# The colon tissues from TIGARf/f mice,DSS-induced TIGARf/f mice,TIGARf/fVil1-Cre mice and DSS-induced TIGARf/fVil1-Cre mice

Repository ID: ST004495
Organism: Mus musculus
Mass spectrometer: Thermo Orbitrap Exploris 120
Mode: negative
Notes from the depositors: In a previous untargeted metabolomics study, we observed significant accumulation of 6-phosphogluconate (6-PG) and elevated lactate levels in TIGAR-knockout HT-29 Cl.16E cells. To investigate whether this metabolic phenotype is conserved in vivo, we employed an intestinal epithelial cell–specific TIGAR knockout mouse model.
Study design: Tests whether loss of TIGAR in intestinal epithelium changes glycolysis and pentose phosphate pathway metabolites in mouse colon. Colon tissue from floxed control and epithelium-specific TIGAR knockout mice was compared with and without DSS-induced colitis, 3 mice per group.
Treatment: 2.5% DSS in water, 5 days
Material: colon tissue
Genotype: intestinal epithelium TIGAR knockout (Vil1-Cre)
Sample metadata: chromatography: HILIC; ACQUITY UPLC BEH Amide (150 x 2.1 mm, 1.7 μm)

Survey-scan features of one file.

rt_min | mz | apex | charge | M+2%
0.92 | 239.0597 | 8.5e5 | - | -
0.92 | 577.2331 | 7.2e5 | 1 | -
0.92 | 407.2474 | 5.8e5 | - | -
0.92 | 561.2868 | 5.7e5 | - | -
0.92 | 394.9042 | 5.1e5 | - | -
0.92 | 553.2426 | 4.2e5 | - | -
0.92 | 507.8744 | 2.9e5 | - | -
0.92 | 459.2300 | 2.4e5 | - | -
0.92 | 338.2243 | 2.1e5 | - | -
0.92 | 225.0250 | 2.0e5 | - | -
0.92 | 425.2574 | 1.4e6 | - | -
0.92 | 233.9713 | 1.2e6 | - | -
0.92 | 162.9825 | 8.9e5 | - | -
0.92 | 787.3758 | 4.2e5 | 1 | -
0.92 | 424.2108 | 4.1e5 | - | -
0.92 | 154.0146 | 2.9e5 | - | -
0.93 | 542.2257 | 1.0e6 | - | -
0.93 | 163.1088 | 9.7e5 | - | -
0.93 | 431.2464 | 7.9e5 | - | -
0.93 | 84.8089 | 7.1e5 | - | -
0.93 | 708.2911 | 6.0e5 | - | -
0.93 | 486.2526 | 5.5e5 | - | -
0.93 | 343.0253 | 5.3e5 | - | -
0.93 | 457.2624 | 5.1e5 | - | -
0.93 | 179.1077 | 4.7e5 | - | -
0.93 | 560.1879 | 4.6e5 | - | -
0.93 | 449.2030 | 4.3e5 | - | -
0.93 | 567.2851 | 2.8e5 | - | -
0.93 | 607.2537 | 1.2e6 | 1 | -
0.93 | 325.2176 | 1.1e6 | - | -
0.93 | 483.2187 | 8.5e5 | - | -
0.93 | 777.4823 | 8.2e5 | - | -
0.93 | 110.8130 | 7.1e5 | - | -
0.93 | 165.0409 | 6.5e5 | - | -
0.93 | 465.2291 | 4.5e5 | - | -
0.93 | 930.4608 | 4.0e5 | - | -
0.93 | 559.1886 | 4.0e5 | - | -
0.93 | 448.2440 | 3.6e5 | - | -
0.93 | 168.0316 | 9.0e5 | - | -
0.93 | 119.9939 | 7.7e5 | - | -
0.93 | 543.1727 | 4.9e5 | - | -
0.93 | 84.0091 | 3.6e5 | - | -
0.93 | 141.0135 | 3.4e5 | - | -
0.93 | 546.2200 | 3.1e5 | - | -
0.93 | 401.8977 | 2.2e5 | - | -
0.94 | 819.4393 | 1.3e6 | 1 | 38
0.94 | 543.2224 | 4.8e5 | - | -
0.94 | 411.1612 | 1.2e6 | - | -
0.94 | 457.1879 | 1.1e6 | 1 | -
0.94 | 655.4215 | 1.1e6 | - | -
0.94 | 413.1573 | 5.6e5 | - | -
0.94 | 353.2141 | 5.3e5 | - | -
0.94 | 335.1537 | 4.1e5 | - | -
0.94 | 219.1754 | 3.9e5 | - | -
0.94 | 297.1862 | 3.7e5 | - | -
0.94 | 401.2002 | 3.7e5 | - | -
0.95 | 582.2411 | 1.2e6 | 1 | -
0.95 | 726.3016 | 1.1e6 | 1 | -
0.95 | 786.5073 | 9.1e5 | 1 | -
0.95 | 564.3443 | 9.0e5 | - | -
0.95 | 283.1705 | 8.7e5 | - | -
0.95 | 91.0221 | 8.6e5 | - | -
0.95 | 519.2449 | 7.7e5 | 1 | -
0.95 | 281.1581 | 4.9e5 | - | -
0.95 | 313.0783 | 4.6e5 | - | -
0.95 | 495.1726 | 4.0e5 | - | -
0.95 | 297.0474 | 3.6e5 | - | -
0.95 | 555.2223 | 3.6e5 | - | -
0.95 | 307.1222 | 1.4e6 | - | -
0.95 | 469.2836 | 5.9e5 | - | -
0.95 | 762.5071 | 5.9e5 | 1 | -
0.95 | 475.2617 | 3.5e5 | - | -
0.95 | 232.9247 | 2.4e5 | - | -
0.95 | 760.4914 | 1.8e5 | - | -
0.96 | 203.0021 | 6.4e5 | - | -
0.96 | 424.1773 | 6.1e5 | - | -
0.96 | 611.0957 | 5.4e5 | - | -
0.96 | 235.1704 | 4.9e5 | - | -
0.96 | 457.2266 | 4.8e5 | - | -
0.96 | 277.1658 | 4.6e5 | - | -
0.96 | 459.2419 | 3.4e5 | - | -
0.96 | 167.1442 | 3.4e5 | - | -
0.96 | 369.2059 | 2.8e5 | - | -
0.96 | 368.2229 | 2.0e5 | - | -
0.96 | 289.1660 | 1.3e6 | - | -
0.96 | 395.2437 | 7.1e5 | - | -
0.96 | 388.1550 | 6.6e5 | - | -
0.96 | 75.2912 | 5.5e5 | - | -
0.96 | 580.3400 | 5.1e5 | - | -
0.96 | 431.2598 | 5.1e5 | - | -
0.96 | 216.8804 | 3.9e5 | - | -
0.96 | 415.2305 | 3.7e5 | - | -
0.96 | 157.1234 | 3.4e5 | - | -
0.96 | 89.0244 | 2.9e5 | - | -
0.96 | 190.8593 | 2.4e5 | - | -
0.96 | 154.9474 | 2.0e5 | - | -
0.97 | 242.1762 | 6.5e5 | - | -
0.97 | 418.1049 | 5.8e5 | - | -
0.97 | 263.1653 | 5.6e5 | - | -
0.97 | 239.1655 | 3.5e5 | - | -
0.97 | 403.1791 | 1.4e6 | 1 | -
0.97 | 75.2922 | 1.1e6 | - | -
0.97 | 557.4062 | 7.0e5 | 1 | -
0.97 | 475.2370 | 6.2e5 | - | -
0.97 | 305.1592 | 4.3e5 | - | -
0.97 | 365.2668 | 3.6e5 | - | -
0.97 | 383.1557 | 3.5e5 | - | -
0.97 | 607.4842 | 3.3e5 | - | -
0.97 | 421.1532 | 3.1e5 | - | -
0.97 | 236.1053 | 3.1e5 | - | -
0.97 | 423.1615 | 2.7e5 | - | -
0.98 | 217.0720 | 1.2e6 | - | -
0.98 | 285.1338 | 1.0e6 | - | -
0.98 | 410.1615 | 9.8e5 | - | -
0.98 | 417.2503 | 7.5e5 | - | -
0.98 | 234.1499 | 6.1e5 | - | -
0.98 | 224.0279 | 5.8e5 | - | -
0.98 | 700.4359 | 5.3e5 | - | -
0.98 | 908.4075 | 4.9e5 | - | -
0.98 | 120.0316 | 4.9e5 | - | -
0.98 | 445.2800 | 3.8e5 | - | -
0.98 | 379.1431 | 3.0e5 | - | -
0.98 | 276.9431 | 2.8e5 | - | -
0.98 | 183.0047 | 2.8e5 | - | -
0.98 | 75.0088 | 2.6e5 | - | -
0.98 | 90.2976 | 2.4e5 | - | -
0.98 | 225.1497 | 2.1e5 | - | -
0.98 | 98.0247 | 1.9e5 | - | -
0.98 | 526.2809 | 9.3e5 | - | -
0.98 | 483.3144 | 6.1e5 | - | -
0.98 | 156.9908 | 3.6e5 | - | -
0.98 | 195.1391 | 3.4e5 | - | -
0.98 | 225.0255 | 3.0e5 | - | -
0.98 | 203.0739 | 2.7e5 | - | -
0.99 | 417.2097 | 1.3e6 | 1 | -
0.99 | 401.0899 | 7.4e5 | - | -
0.99 | 489.1902 | 5.8e5 | - | -
0.99 | 173.9866 | 5.0e5 | - | -
0.99 | 223.1338 | 4.7e5 | - | -
0.99 | 410.2212 | 4.1e5 | - | -
0.99 | 78.9189 | 3.5e5 | - | -
0.99 | 309.1736 | 2.9e5 | - | -
0.99 | 91.0302 | 2.1e5 | - | -
0.99 | 277.1445 | 1.4e6 | 1 | -
0.99 | 248.1656 | 9.7e5 | - | -
0.99 | 465.3223 | 8.2e5 | 1 | -
0.99 | 134.8947 | 5.3e5 | - | -
0.99 | 136.9993 | 4.8e5 | - | -
0.99 | 463.3064 | 4.1e5 | - | -
0.99 | 225.1108 | 3.9e5 | - | -
0.99 | 255.1238 | 2.5e5 | - | -
0.99 | 659.3421 | 2.0e5 | - | -
1.00 | 209.9490 | 1.2e6 | - | -
1.00 | 209.1547 | 1.1e6 | - | -
1.00 | 396.1457 | 9.4e5 | - | -
1.00 | 413.2459 | 7.8e5 | - | -
1.00 | 209.0675 | 6.3e5 | - | -
1.00 | 420.2748 | 6.3e5 | - | -
1.00 | 716.3641 | 6.0e5 | - | -
1.00 | 183.0127 | 4.8e5 | - | -
1.00 | 213.0153 | 4.3e5 | - | -
1.00 | 403.1946 | 3.0e5 | - | -
1.00 | 217.8783 | 2.7e5 | - | -
1.00 | 422.2902 | 2.7e5 | - | -
1.00 | 171.8853 | 2.7e5 | - | -
1.00 | 369.1269 | 2.5e5 | - | -
1.00 | 216.8804 | 2.3e5 | - | -
1.00 | 719.3400 | 2.2e5 | - | -
1.00 | 171.1026 | 2.2e5 | - | -
1.00 | 84.9907 | 1.9e5 | - | -
1.00 | 197.1183 | 1.9e5 | - | -
1.00 | 535.2770 | 1.8e5 | - | -
1.00 | 673.3569 | 1.7e5 | - | -
1.00 | 219.9775 | 1.7e5 | - | -
1.00 | 293.1246 | 1.3e6 | - | -
1.00 | 475.3438 | 6.7e5 | 1 | -
1.00 | 475.1743 | 5.6e5 | - | -
1.00 | 259.1190 | 5.2e5 | - | -
1.00 | 172.9579 | 4.2e5 | - | -
1.00 | 244.8971 | 3.9e5 | - | -
1.00 | 409.1451 | 3.4e5 | - | -
1.00 | 358.9456 | 2.6e5 | - | -
1.00 | 294.1801 | 2.6e5 | - | -
1.00 | 191.1078 | 2.3e5 | - | -
1.00 | 273.1344 | 2.1e5 | - | -
1.00 | 645.3264 | 2.1e5 | - | -
1.00 | 224.0565 | 1.6e5 | - | -
1.00 | 196.9943 | 1.6e5 | - | -
1.01 | 485.2788 | 7.6e5 | - | -
1.01 | 177.0921 | 4.2e5 | - | -
1.01 | 413.1405 | 4.0e5 | - | -
1.01 | 440.1595 | 3.7e5 | - | -
1.01 | 337.1846 | 3.3e5 | - | -
1.01 | 467.3489 | 3.2e5 | - | -
1.01 | 217.9604 | 2.5e5 | - | -
1.01 | 218.0064 | 1.8e5 | - | -
1.01 | 250.1448 | 1.8e5 | - | -
1.01 | 160.9566 | 7.7e5 | - | -
1.01 | 166.0509 | 6.3e5 | - | -
1.01 | 162.9537 | 6.3e5 | - | -
